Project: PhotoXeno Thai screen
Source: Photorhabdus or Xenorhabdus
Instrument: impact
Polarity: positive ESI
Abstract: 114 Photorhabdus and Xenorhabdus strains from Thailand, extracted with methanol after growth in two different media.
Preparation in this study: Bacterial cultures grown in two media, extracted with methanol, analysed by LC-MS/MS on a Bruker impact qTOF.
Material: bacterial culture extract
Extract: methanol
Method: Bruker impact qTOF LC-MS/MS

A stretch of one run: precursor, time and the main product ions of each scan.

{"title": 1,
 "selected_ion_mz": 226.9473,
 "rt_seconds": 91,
 "mz": [108.986,112.100,139.056,140.047,155.060,158.964,160.118,169.075,180.051,184.087],
 "intensity": [15,13,18,12,33,100,14,13,12,17]}

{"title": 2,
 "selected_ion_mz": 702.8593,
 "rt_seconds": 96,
 "mz": [175.034,204.060,226.950,249.062,264.132,327.094,441.297,442.119,442.302,471.221],
 "intensity": [83,19,27,37,14,17,100,16,35,14]}

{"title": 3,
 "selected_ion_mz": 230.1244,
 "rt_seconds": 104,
 "mz": [113.106,118.064,141.101,155.060,157.075,169.076,183.091,184.089,212.118,213.121],
 "intensity": [7,9,7,32,7,10,16,10,100,14]}

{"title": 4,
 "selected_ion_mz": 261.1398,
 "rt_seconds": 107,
 "mz": [98.059,107.048,113.070,119.048,130.049,132.101,136.075,154.073,155.081,198.112],
 "intensity": [22,100,11,10,27,29,62,22,21,22]}

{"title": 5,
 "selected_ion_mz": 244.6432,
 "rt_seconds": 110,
 "mz": [103.053,120.080,129.065,129.102,130.085,141.102,147.112,169.133,197.129,225.123],
 "intensity": [18,100,35,19,24,16,19,13,54,12]}

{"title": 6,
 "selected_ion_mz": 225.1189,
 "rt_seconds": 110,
 "mz": [96.079,97.966,110.070,113.033,113.106,120.080,125.070,136.073,141.101,211.107],
 "intensity": [22,17,17,65,100,15,29,19,80,28]}

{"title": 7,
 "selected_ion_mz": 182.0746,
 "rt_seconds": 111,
 "mz": [97.967,98.973,101.002,104.057,117.068,121.078,128.936,134.071,134.095,135.102],
 "intensity": [100,22,83,31,75,40,29,23,38,42]}

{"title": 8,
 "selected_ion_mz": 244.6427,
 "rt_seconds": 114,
 "mz": [120.080,129.065,129.101,130.086,147.112,169.134,197.129,198.130,217.134,225.124],
 "intensity": [55,32,18,16,23,10,100,11,16,46]}

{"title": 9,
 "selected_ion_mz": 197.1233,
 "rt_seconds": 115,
 "mz": [98.059,103.053,107.049,110.070,114.053,120.080,121.082,124.110,135.043,154.072],
 "intensity": [22,94,30,24,9,100,10,14,9,20]}

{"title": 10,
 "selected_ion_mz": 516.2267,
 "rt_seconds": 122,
 "mz": [120.079,132.101,136.076,155.081,187.106,259.112,261.124,261.143,302.135,303.137],
 "intensity": [14,38,20,26,14,18,84,60,100,20]}

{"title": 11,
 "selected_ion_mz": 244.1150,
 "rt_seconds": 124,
 "mz": [103.053,110.070,120.080,121.083,129.101,130.085,141.101,142.050,147.113,197.128],
 "intensity": [33,31,100,13,17,26,13,19,14,38]}

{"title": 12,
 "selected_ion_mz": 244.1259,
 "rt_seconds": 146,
 "mz": [98.059,103.052,110.070,120.080,129.068,130.065,131.068,132.080,144.043,156.082],
 "intensity": [15,34,29,63,19,100,22,15,14,27]}

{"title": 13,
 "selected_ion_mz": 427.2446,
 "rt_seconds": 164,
 "mz": [98.059,126.054,183.149,184.152,211.144,212.147,217.118,218.122,314.171,315.174],
 "intensity": [19,18,63,7,52,6,93,8,100,16]}

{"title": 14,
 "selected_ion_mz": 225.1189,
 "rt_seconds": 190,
 "mz": [98.059,108.043,111.984,114.053,125.070,153.064,153.101,158.027,181.098,212.038],
 "intensity": [4,6,5,5,100,4,22,9,58,18]}

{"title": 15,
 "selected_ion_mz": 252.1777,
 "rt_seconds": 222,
 "mz": [121.075,122.083,123.091,149.071,150.078,151.086,177.102,193.134,194.136,252.182],
 "intensity": [9,8,5,10,15,32,6,100,11,5]}

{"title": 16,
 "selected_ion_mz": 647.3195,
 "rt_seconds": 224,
 "mz": [171.113,181.097,199.108,208.107,217.118,314.171,322.176,339.203,459.245,634.356],
 "intensity": [8,16,16,15,37,100,12,16,23,17]}

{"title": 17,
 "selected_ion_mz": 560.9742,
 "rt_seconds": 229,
 "mz": [217.118,218.121,231.097,330.203,344.182,499.603,560.980],
 "intensity": [100,11,13,6,9,3,5]}

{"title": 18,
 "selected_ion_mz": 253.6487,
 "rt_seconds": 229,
 "mz": [110.070,114.090,120.080,128.106,129.102,142.086,163.087,164.094,193.134,194.137],
 "intensity": [25,100,26,14,24,21,18,21,73,19]}

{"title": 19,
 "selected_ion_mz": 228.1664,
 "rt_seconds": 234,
 "mz": [108.061,110.071,125.070,129.101,130.065,136.038,138.125,143.072,181.076,181.096],
 "intensity": [17,19,24,100,40,19,17,17,19,19]}

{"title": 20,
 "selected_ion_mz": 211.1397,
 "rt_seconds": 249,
 "mz": [98.059,114.090,127.086,137.070,138.127,153.065,154.073,155.078,155.154,183.149],
 "intensity": [74,27,6,8,44,17,100,9,18,31]}

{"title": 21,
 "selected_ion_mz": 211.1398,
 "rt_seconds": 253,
 "mz": [98.059,114.090,127.086,137.070,138.127,153.065,154.073,155.078,155.154,183.149],
 "intensity": [79,42,6,6,55,17,100,14,22,41]}

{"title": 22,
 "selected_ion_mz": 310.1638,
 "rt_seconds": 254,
 "mz": [104.052,120.080,129.102,130.086,147.112,217.134,226.155,244.165,245.128,245.168],
 "intensity": [92,16,18,14,35,25,11,100,12,14]}

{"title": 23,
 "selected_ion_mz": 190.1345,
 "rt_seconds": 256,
 "mz": [103.053,104.048,107.046,116.048,120.080,131.050,144.045,146.060,163.086,164.108],
 "intensity": [18,7,12,8,100,7,12,30,16,18]}

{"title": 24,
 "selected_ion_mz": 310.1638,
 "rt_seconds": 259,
 "mz": [104.052,120.080,129.101,130.086,147.112,155.117,201.123,217.134,244.165,245.168],
 "intensity": [94,15,19,11,32,16,24,26,100,12]}

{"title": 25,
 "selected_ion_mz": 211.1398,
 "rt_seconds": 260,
 "mz": [98.059,110.059,114.090,127.086,138.127,153.065,154.073,155.154,166.123,183.149],
 "intensity": [100,9,93,10,68,9,54,9,9,33]}

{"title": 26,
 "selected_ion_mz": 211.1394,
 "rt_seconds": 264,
 "mz": [98.059,110.059,114.090,127.085,138.127,153.065,154.073,155.154,183.149,194.118],
 "intensity": [100,8,62,9,55,8,35,8,24,6]}

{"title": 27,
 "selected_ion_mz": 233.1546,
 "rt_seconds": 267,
 "mz": [101.070,127.086,132.101,138.091,155.118,183.113,184.114,185.164,220.145,231.170],
 "intensity": [6,8,24,7,16,100,11,7,8,19]}

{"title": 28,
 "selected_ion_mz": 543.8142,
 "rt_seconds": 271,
 "mz": [203.102,227.139,228.135,286.177,341.219,513.309,513.811,535.304,535.806,543.817],
 "intensity": [27,28,23,23,21,36,23,100,58,28]}

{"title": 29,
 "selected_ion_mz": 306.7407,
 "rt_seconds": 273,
 "mz": [114.090,142.086,146.059,171.150,174.055,175.058,185.165,188.175,197.129,213.160],
 "intensity": [59,52,25,17,100,14,20,23,15,39]}

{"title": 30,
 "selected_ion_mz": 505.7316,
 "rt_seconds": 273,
 "mz": [116.070,120.080,171.149,199.144,213.123,245.096,263.139,298.212,312.192,392.163],
 "intensity": [6,5,4,13,100,3,3,4,7,4]}

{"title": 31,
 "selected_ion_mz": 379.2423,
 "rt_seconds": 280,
 "mz": [126.102,159.092,188.070,205.097,230.165,256.213,286.206,286.707,349.721,379.245],
 "intensity": [3,5,7,3,4,2,31,8,2,100]}

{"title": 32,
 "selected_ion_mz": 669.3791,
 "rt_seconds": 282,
 "mz": [126.054,183.149,211.144,308.197,421.281,459.245,555.313,556.298,557.301,669.383],
 "intensity": [21,73,89,31,15,24,48,100,26,88]}

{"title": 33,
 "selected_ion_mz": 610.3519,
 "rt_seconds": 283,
 "mz": [169.134,183.149,197.128,211.144,212.103,213.123,229.154,286.176,296.197,553.333],
 "intensity": [24,38,38,38,29,80,100,21,43,49]}

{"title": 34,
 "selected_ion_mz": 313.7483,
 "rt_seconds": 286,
 "mz": [114.090,142.086,143.089,171.149,185.165,188.175,196.133,213.160,301.259,313.752],
 "intensity": [94,100,8,7,19,29,10,45,12,14]}

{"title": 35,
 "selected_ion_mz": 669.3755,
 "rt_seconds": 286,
 "mz": [126.054,183.149,211.144,249.108,308.197,459.245,555.313,556.298,557.301,669.381],
 "intensity": [16,58,64,15,23,21,18,100,27,75]}

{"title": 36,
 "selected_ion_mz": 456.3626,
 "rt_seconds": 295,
 "mz": [98.059,126.054,169.133,170.137,197.128,198.132,263.139,264.142,360.192,361.195],
 "intensity": [15,18,60,5,54,6,88,11,100,20]}

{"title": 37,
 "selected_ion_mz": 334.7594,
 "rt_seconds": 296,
 "mz": [114.090,115.094,142.086,143.089,185.165,213.160,230.197,326.245,327.248,334.763],
 "intensity": [100,7,85,6,41,48,18,43,8,16]}

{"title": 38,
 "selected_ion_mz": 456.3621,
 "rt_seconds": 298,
 "mz": [98.059,126.054,169.134,170.137,195.113,197.129,263.139,264.142,360.192,361.195],
 "intensity": [17,20,60,5,6,51,96,14,100,22]}

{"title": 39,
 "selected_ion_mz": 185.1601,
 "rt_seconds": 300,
 "mz": [97.967,115.055,116.050,130.064,133.013,144.042,144.081,155.059,168.066,183.092],
 "intensity": [81,54,23,36,47,53,53,29,27,100]}

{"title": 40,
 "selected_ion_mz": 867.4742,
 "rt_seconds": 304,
 "mz": [126.054,183.150,211.144,308.196,326.207,421.281,651.370,752.418,754.398,867.475],
 "intensity": [13,34,45,27,22,14,15,25,31,100]}

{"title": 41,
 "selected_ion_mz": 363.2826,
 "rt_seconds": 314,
 "mz": [114.090,116.069,142.085,185.164,188.176,213.159,316.166,317.168,326.244,363.286],
 "intensity": [69,15,100,34,36,55,63,16,69,40]}

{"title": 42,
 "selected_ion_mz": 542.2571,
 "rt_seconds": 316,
 "mz": [116.069,120.080,183.149,199.108,211.144,215.139,227.103,229.154,425.275,431.191],
 "intensity": [77,34,81,31,79,38,49,100,50,45]}

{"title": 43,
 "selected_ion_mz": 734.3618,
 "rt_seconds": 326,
 "mz": [120.079,136.076,229.155,233.128,244.129,245.129,261.124,408.192,413.238,734.366],
 "intensity": [11,13,10,9,71,18,12,11,9,100]}

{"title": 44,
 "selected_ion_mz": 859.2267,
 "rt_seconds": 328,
 "mz": [136.061,137.063,348.070,349.073,350.075,410.026,540.035,647.225,859.229],
 "intensity": [68,3,100,12,2,5,9,2,6]}

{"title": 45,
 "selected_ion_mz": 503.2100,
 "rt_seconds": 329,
 "mz": [130.065,183.092,184.076,185.079,188.071,229.097,230.100,257.092,283.144,503.214],
 "intensity": [11,12,48,6,8,100,12,4,4,5]}

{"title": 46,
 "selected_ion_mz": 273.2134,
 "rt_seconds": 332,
 "mz": [105.044,107.059,112.111,130.064,130.086,135.055,136.059,153.066,197.132,229.097],
 "intensity": [40,68,17,10,12,100,8,9,8,80]}

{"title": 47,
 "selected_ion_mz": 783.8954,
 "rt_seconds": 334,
 "mz": [217.133,229.154,235.144,244.129,245.129,530.298,531.296,652.836,653.336,783.900],
 "intensity": [37,91,41,100,48,81,31,81,63,81]}

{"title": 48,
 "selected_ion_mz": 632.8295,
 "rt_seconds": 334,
 "mz": [147.076,229.155,244.129,245.130,326.206,337.223,360.191,365.219,530.298,609.337],
 "intensity": [11,24,100,14,13,9,39,13,11,18]}

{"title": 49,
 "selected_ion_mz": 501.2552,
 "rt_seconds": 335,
 "mz": [116.069,136.076,184.076,213.088,229.098,229.155,230.114,230.157,231.117,249.159],
 "intensity": [21,10,8,8,23,100,68,10,7,7]}

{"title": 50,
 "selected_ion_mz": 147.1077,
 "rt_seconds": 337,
 "mz": [98.092,100.942,103.052,105.047,109.943,116.047,118.066,131.047,143.072,144.080],
 "intensity": [11,9,100,20,11,13,13,26,13,14]}

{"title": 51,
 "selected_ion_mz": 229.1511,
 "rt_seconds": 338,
 "mz": [115.053,154.063,170.085,173.028,181.076,181.098,182.083,213.051,214.055,215.060],
 "intensity": [9,11,12,13,32,11,35,10,100,22]}

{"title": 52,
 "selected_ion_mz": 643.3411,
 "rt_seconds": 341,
 "mz": [132.080,201.138,217.133,229.134,229.154,257.128,270.109,395.228,639.349,640.351],
 "intensity": [40,57,21,45,100,65,18,19,30,17]}

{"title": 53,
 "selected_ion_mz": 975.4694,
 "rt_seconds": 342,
 "mz": [134.070,211.144,247.156,275.149,326.208,509.199,600.351,650.276,860.409,975.467],
 "intensity": [69,41,40,37,48,56,48,100,41,93]}

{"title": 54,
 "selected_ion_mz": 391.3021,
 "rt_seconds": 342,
 "mz": [114.090,115.094,116.070,142.086,143.090,144.044,185.165,213.160,326.246,343.283],
 "intensity": [100,9,6,62,7,7,17,14,7,12]}

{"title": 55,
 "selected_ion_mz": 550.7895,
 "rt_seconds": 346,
 "mz": [136.075,183.149,229.155,230.114,231.116,235.144,263.138,326.207,337.223,365.219],
 "intensity": [7,7,7,100,13,13,10,14,11,12]}

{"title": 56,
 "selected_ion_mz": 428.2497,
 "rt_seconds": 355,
 "mz": [197.128,199.107,263.139,296.197,297.187,297.688,298.176,360.192,395.265,397.244],
 "intensity": [26,25,100,29,57,16,61,60,16,66]}

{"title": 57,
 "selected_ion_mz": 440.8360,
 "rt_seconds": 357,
 "mz": [114.091,116.070,142.086,185.165,213.160,326.244,327.246,388.720,389.221,439.243],
 "intensity": [10,15,12,21,34,100,15,20,9,28]}

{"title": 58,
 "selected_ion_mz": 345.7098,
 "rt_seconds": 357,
 "mz": [116.071,120.081,130.063,183.059,188.120,191.117,215.081,325.122,326.131,344.146],
 "intensity": [32,36,56,46,38,49,100,50,35,43]}

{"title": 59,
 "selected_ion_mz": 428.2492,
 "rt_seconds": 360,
 "mz": [197.128,199.108,263.139,296.197,297.187,297.688,298.176,360.192,361.195,397.244],
 "intensity": [20,19,100,22,68,26,46,67,14,61]}

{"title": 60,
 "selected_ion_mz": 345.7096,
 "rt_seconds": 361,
 "mz": [120.080,142.084,183.059,215.081,286.105,325.123,326.126,328.116,342.150,343.155],
 "intensity": [24,21,100,50,17,31,21,22,40,17]}

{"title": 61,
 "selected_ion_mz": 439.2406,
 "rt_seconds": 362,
 "mz": [116.069,213.159,229.155,326.208,326.244,360.193,382.172,388.720,389.219,439.243],
 "intensity": [39,20,38,17,37,16,17,62,34,100]}

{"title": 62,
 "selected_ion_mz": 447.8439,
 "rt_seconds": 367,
 "mz": [114.090,116.069,142.086,185.164,213.160,229.155,326.243,327.247,439.325,447.847],
 "intensity": [11,29,14,26,35,9,100,21,10,9]}

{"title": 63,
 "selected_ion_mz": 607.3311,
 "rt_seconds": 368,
 "mz": [213.160,229.118,229.155,230.114,279.169,314.171,326.207,328.187,439.291,441.270],
 "intensity": [25,50,26,49,29,100,39,60,21,20]}

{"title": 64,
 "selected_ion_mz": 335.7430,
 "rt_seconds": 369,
 "mz": [129.101,130.085,147.112,171.149,185.164,186.167,199.144,213.160,259.143,260.196],
 "intensity": [44,70,100,59,89,13,20,55,17,58]}

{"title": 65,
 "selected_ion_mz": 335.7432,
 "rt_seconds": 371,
 "mz": [129.102,130.085,147.112,171.149,185.164,199.144,213.160,259.144,260.197,261.200],
 "intensity": [37,33,84,97,59,42,51,13,100,13]}

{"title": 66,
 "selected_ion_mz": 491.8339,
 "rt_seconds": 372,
 "mz": [116.070,185.128,211.146,215.108,229.156,275.170,284.199,383.266,388.251,491.838],
 "intensity": [100,55,23,16,24,17,19,16,21,99]}

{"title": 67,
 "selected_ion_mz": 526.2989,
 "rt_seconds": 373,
 "mz": [158.084,171.092,181.097,215.139,227.154,229.155,312.170,395.229,413.217,526.302],
 "intensity": [28,60,21,100,66,22,63,58,33,47]}

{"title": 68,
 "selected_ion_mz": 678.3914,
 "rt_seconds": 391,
 "mz": [183.149,185.107,211.144,212.119,229.155,325.202,326.208,353.197,354.199,678.397],
 "intensity": [39,28,42,77,20,56,41,100,26,50]}

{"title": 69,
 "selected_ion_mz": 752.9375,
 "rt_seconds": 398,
 "mz": [263.139,309.036,360.192,361.194,362.195,459.261,496.120,573.350],
 "intensity": [15,2,100,22,4,4,2,2]}

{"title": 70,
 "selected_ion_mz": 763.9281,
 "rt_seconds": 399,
 "mz": [183.149,211.143,229.156,263.140,360.191,361.194,707.390,707.892,708.396,763.934],
 "intensity": [45,48,16,55,100,26,58,35,20,44]}

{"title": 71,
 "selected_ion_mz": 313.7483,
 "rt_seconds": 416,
 "mz": [140.050,144.055,167.060,173.042,185.071,195.054,213.067,239.107,243.048,268.111],
 "intensity": [15,14,100,16,33,30,16,45,16,22]}

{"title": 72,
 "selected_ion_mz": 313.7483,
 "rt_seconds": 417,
 "mz": [115.054,144.055,162.972,165.067,167.061,185.071,187.023,224.106,243.048,287.138],
 "intensity": [39,38,26,37,100,30,32,28,36,25]}

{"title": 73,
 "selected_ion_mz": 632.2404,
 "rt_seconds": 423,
 "mz": [133.060,167.143,259.106,282.171,299.196,300.181,301.184,317.207,318.210,339.188],
 "intensity": [93,8,7,16,20,29,6,100,16,11]}

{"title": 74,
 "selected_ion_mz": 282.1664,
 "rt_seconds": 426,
 "mz": [105.032,191.086,192.093,193.096,202.078,203.085,204.092,205.100,220.088,221.092],
 "intensity": [8,51,88,9,27,21,18,18,100,16]}

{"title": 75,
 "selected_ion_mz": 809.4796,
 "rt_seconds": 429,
 "mz": [120.080,211.143,217.133,245.130,279.170,360.190,376.223,427.260,473.275,474.279],
 "intensity": [8,9,8,9,7,11,15,7,100,24]}

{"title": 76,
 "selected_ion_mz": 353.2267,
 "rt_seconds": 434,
 "mz": [96.079,114.090,120.080,126.127,134.954,136.973,142.946,186.016,269.069,353.229],
 "intensity": [11,20,10,17,9,10,6,7,6,100]}

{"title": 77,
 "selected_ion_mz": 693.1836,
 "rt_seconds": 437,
 "mz": [179.048,220.096,296.129,308.091,309.137,310.142,311.151,312.155,342.116,343.120],
 "intensity": [45,84,33,74,26,32,85,28,100,23]}

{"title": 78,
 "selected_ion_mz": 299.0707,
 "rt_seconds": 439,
 "mz": [115.054,134.957,159.025,159.091,187.022,188.025,188.070,189.017,192.093,210.221],
 "intensity": [42,6,8,7,100,14,13,4,7,7]}

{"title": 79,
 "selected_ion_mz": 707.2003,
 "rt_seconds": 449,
 "mz": [130.049,220.097,265.031,324.159,325.164,326.208,340.062,356.132,357.134,439.293],
 "intensity": [6,8,8,100,24,7,6,23,8,7]}

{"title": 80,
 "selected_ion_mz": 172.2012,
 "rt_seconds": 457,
 "mz": [98.987,106.998,113.072,116.988,127.054,128.061,129.065,130.067,132.044,159.089],
 "intensity": [25,40,25,31,31,100,25,27,47,23]}

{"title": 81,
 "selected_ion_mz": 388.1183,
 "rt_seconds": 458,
 "mz": [132.101,136.973,137.975,149.022,154.985,214.987,230.960,243.195,341.131,385.119],
 "intensity": [13,100,8,31,19,15,14,11,8,26]}

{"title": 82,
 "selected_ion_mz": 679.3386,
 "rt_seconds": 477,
 "mz": [241.133,249.123,269.128,270.131,310.191,314.171,338.186,339.188,366.181,463.233],
 "intensity": [20,34,100,21,29,45,67,16,52,27]}

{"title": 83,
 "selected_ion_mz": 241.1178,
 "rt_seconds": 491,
 "mz": [107.048,135.043,152.062,163.076,165.070,167.086,195.080,211.075,212.083,213.089],
 "intensity": [63,50,35,29,33,25,26,48,100,30]}

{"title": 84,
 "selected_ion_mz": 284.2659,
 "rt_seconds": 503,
 "mz": [191.085,192.093,193.098,202.077,203.085,204.092,205.102,219.080,220.088,221.092],
 "intensity": [57,76,18,14,22,12,13,13,100,14]}

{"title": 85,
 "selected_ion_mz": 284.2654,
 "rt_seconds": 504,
 "mz": [191.086,192.093,193.097,202.077,203.085,204.093,205.100,219.079,220.088,221.092],
 "intensity": [63,97,13,25,28,16,21,13,100,20]}

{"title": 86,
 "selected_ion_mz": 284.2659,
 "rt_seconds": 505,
 "mz": [191.085,192.094,193.096,202.079,203.085,205.100,214.216,219.080,220.088,221.091],
 "intensity": [47,91,15,17,27,14,16,12,100,23]}

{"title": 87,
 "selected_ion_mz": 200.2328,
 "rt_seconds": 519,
 "mz": [98.058,100.073,110.095,124.110,153.064,154.074,155.079,190.076,191.087,197.127],
 "intensity": [100,43,20,41,25,91,23,30,28,25]}

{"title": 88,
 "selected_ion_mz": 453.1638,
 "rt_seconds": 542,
 "mz": [119.084,129.100,135.079,213.091,325.172,339.139,340.083,395.160,413.269,453.165],
 "intensity": [17,14,14,14,12,10,10,11,10,100]}

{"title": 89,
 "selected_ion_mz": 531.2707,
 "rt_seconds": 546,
 "mz": [119.085,122.082,155.128,170.081,188.093,243.045,283.124,316.094,357.086,437.195],
 "intensity": [100,23,18,72,20,17,16,32,17,17]}

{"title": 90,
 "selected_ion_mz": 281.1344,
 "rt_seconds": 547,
 "mz": [191.086,192.093,193.097,202.078,203.086,204.092,205.102,219.081,220.088,221.092],
 "intensity": [52,98,15,23,26,14,15,14,100,19]}

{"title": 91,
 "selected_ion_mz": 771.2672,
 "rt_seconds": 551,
 "mz": [410.139,411.143,437.149,438.157,439.161,471.137,472.140,484.160,517.143,518.146],
 "intensity": [77,26,13,100,32,52,14,22,94,31]}

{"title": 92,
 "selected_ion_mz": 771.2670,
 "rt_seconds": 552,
 "mz": [410.138,411.142,437.150,438.157,439.162,471.136,472.140,484.161,517.142,518.145],
 "intensity": [71,20,14,93,35,53,16,20,100,32]}

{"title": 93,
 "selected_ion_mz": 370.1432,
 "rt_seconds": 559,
 "mz": [213.037,227.089,241.032,255.084,268.040,268.263,269.266,283.080,310.090,352.134],
 "intensity": [16,11,19,12,6,100,25,15,21,5]}

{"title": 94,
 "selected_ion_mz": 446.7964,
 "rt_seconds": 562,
 "mz": [100.073,114.090,115.094,142.085,185.165,213.159,271.228,285.244,326.244,405.198],
 "intensity": [13,100,16,62,57,32,20,20,40,14]}

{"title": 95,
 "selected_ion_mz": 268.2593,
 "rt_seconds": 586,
 "mz": [97.966,99.005,120.041,152.070,163.992,170.914,180.911,195.945,226.938,268.263],
 "intensity": [16,12,13,13,13,16,27,20,18,100]}

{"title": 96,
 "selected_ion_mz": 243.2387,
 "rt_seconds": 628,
 "mz": [98.060,105.067,120.081,153.064,154.072,160.095,166.992,186.221,187.223,219.098],
 "intensity": [13,27,56,7,24,6,7,100,11,7]}

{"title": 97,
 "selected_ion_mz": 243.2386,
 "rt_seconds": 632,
 "mz": [98.059,105.072,115.053,117.959,120.079,121.077,155.044,165.070,168.917,186.221],
 "intensity": [39,26,23,18,100,19,18,22,18,51]}

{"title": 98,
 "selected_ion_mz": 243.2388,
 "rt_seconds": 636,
 "mz": [103.053,105.067,107.966,120.080,136.933,153.891,154.072,186.222,187.225,224.123],
 "intensity": [10,6,6,15,6,12,12,100,10,6]}

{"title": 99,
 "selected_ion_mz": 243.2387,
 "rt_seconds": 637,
 "mz": [98.059,98.986,118.918,120.080,154.074,168.917,172.111,186.221,187.226,200.237],
 "intensity": [13,10,9,46,23,10,15,100,15,8]}

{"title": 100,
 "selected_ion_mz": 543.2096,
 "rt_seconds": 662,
 "mz": [103.106,198.973,230.068,327.285,359.095,430.175,450.224,515.224,541.252,543.214],
 "intensity": [4,12,4,4,4,4,4,4,5,100]}

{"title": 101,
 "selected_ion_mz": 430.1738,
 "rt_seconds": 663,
 "mz": [105.032,130.086,309.105,347.150,352.138,372.097,373.107,387.155,415.156,430.177],
 "intensity": [22,24,24,17,23,28,20,18,29,100]}

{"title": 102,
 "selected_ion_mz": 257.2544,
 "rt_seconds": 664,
 "mz": [97.099,99.117,101.948,119.953,123.116,134.955,167.074,192.094,200.238,201.242],
 "intensity": [4,8,7,5,4,5,24,4,100,23]}

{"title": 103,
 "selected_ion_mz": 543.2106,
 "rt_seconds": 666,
 "mz": [95.085,175.033,198.975,449.200,449.249,460.186,501.203,502.688,541.249,543.214],
 "intensity": [17,33,26,27,16,17,13,14,20,100]}

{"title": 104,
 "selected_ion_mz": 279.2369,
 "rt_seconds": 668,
 "mz": [191.085,192.093,193.096,202.078,203.084,204.095,205.100,219.080,220.088,221.093],
 "intensity": [59,100,13,25,30,10,22,10,88,18]}

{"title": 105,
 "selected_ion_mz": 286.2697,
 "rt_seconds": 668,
 "mz": [95.084,97.100,109.099,134.976,170.888,180.081,181.087,211.142,268.264,269.249],
 "intensity": [12,4,5,5,4,100,27,6,6,7]}

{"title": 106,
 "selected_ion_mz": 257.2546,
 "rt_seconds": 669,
 "mz": [97.100,101.949,119.945,120.995,152.948,167.073,198.220,200.237,201.240,213.097],
 "intensity": [9,12,7,6,8,43,6,100,16,6]}

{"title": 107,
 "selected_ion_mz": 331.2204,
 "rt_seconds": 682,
 "mz": [120.960,142.087,142.158,152.949,156.943,185.173,218.914,240.180,289.201,331.223],
 "intensity": [22,20,34,40,21,24,23,21,21,100]}

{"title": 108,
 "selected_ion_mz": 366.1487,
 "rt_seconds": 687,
 "mz": [227.089,255.083,308.074,309.077,310.089,323.098,324.100,336.105,351.129,366.152],
 "intensity": [3,3,17,4,3,26,8,5,3,100]}

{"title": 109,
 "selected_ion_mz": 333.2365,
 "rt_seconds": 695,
 "mz": [95.084,105.068,147.116,171.148,172.929,206.971,213.159,298.052,301.313,326.091],
 "intensity": [78,85,76,81,65,67,100,65,65,98]}

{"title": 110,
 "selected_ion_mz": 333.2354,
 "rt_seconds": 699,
 "mz": [95.084,114.090,121.098,164.875,185.165,260.199,261.200,330.046,331.210,333.240],
 "intensity": [16,16,24,12,13,19,15,12,19,100]}

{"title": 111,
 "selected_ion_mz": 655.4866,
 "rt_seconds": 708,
 "mz": [124.079,133.085,175.035,323.261,333.240,334.244,335.242,345.240,346.242,363.252],
 "intensity": [3,3,2,2,100,22,3,58,14,4]}

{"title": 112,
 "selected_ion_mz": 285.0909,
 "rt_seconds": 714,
 "mz": [180.081,191.085,192.092,193.097,203.086,204.090,205.101,220.087,221.092,243.048],
 "intensity": [72,89,93,45,27,28,28,100,41,46]}

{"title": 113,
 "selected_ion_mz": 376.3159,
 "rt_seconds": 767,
 "mz": [126.967,158.995,170.993,173.012,184.986,185.010,199.005,299.151,317.163,376.319],
 "intensity": [5,5,5,8,6,6,4,10,5,100]}

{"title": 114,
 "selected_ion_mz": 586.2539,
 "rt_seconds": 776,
 "mz": [388.169,443.189,446.210,458.209,459.216,474.206,475.213,476.216,502.199,586.258],
 "intensity": [12,4,6,19,6,25,43,15,4,100]}

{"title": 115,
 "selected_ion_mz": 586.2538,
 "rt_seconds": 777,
 "mz": [388.169,443.189,446.213,458.211,459.214,474.207,475.213,476.216,502.200,586.258],
 "intensity": [10,3,4,19,7,20,39,14,3,100]}

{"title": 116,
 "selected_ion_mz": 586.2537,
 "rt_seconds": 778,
 "mz": [388.168,446.212,458.212,459.214,474.206,475.213,476.216,477.226,502.202,586.258],
 "intensity": [8,3,16,5,22,35,11,3,3,100]}

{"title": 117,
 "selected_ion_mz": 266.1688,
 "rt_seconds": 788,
 "mz": [95.084,105.043,107.084,116.974,118.970,126.980,152.069,154.968,166.078,220.087],
 "intensity": [100,22,23,23,30,26,36,22,22,23]}

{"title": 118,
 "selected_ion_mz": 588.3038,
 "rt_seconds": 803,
 "mz": [167.085,181.101,440.185,455.207,482.232,497.257,498.261,505.234,546.263,588.309],
 "intensity": [9,13,12,17,11,20,10,10,18,100]}
